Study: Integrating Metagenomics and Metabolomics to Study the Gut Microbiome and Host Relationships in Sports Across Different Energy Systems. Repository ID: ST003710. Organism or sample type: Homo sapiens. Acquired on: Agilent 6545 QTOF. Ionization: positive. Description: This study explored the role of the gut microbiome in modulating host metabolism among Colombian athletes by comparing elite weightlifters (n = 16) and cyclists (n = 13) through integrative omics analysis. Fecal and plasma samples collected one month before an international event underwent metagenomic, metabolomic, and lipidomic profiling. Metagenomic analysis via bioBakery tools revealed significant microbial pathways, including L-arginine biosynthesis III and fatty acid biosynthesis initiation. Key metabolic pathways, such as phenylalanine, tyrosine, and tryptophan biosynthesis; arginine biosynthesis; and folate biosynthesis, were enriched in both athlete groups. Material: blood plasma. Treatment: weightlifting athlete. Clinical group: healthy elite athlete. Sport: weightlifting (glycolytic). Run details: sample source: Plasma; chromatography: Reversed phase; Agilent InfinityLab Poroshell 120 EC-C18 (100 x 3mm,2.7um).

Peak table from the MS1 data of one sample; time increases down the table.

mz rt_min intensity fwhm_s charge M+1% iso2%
105.946 19.92 1.8e3 39 - - -
87.944 19.95 1.4e3 35 - - -
100.948 20.07 2.4e3 17 - - -
168.925 20.18 1.3e3 33 - - -
102.013 20.20 1.2e3 9 - - -
100.956 20.23 2.7e3 22 - - -
91.948 20.23 1.5e3 6 - - -
93.956 20.31 1.4e3 8 - - -
235.871 20.38 1.5e3 15 - - -
381.299 20.40 1.2e3 7 - - -
57.935 20.43 1.8e3 4 - - -
100.945 20.55 1.4e3 38 - - -
73.938 20.56 3.1e3 12 - - -
105.945 20.63 1.5e3 38 - - -
353.267 20.71 1.3e3 8 - - -
67.999 20.91 1.8e3 6 - - -
75.974 20.96 1.3e3 18 - - -
925.017 21.06 1.3e3 6 - - -
121.064 21.07 2.2e3 112 - - -
84.937 21.19 1.5e3 9 - - -
118.097 21.19 1.2e3 15 - - -
107.049 21.21 2.1e3 7 - - -
98.984 21.37 1.5e3 6 - - -
115.943 21.39 1.3e3 6 - - -
100.932 21.44 1.4e3 6 - - -
118.098 21.44 1.2e3 15 - - -
58.998 21.50 1.3e3 5 - - -
100.948 21.60 1.3e3 27 - - -
119.089 21.62 1.8e3 6 - - -
77.039 21.62 1.3e3 4 - - -
67.999 21.82 2.2e3 4 - - -
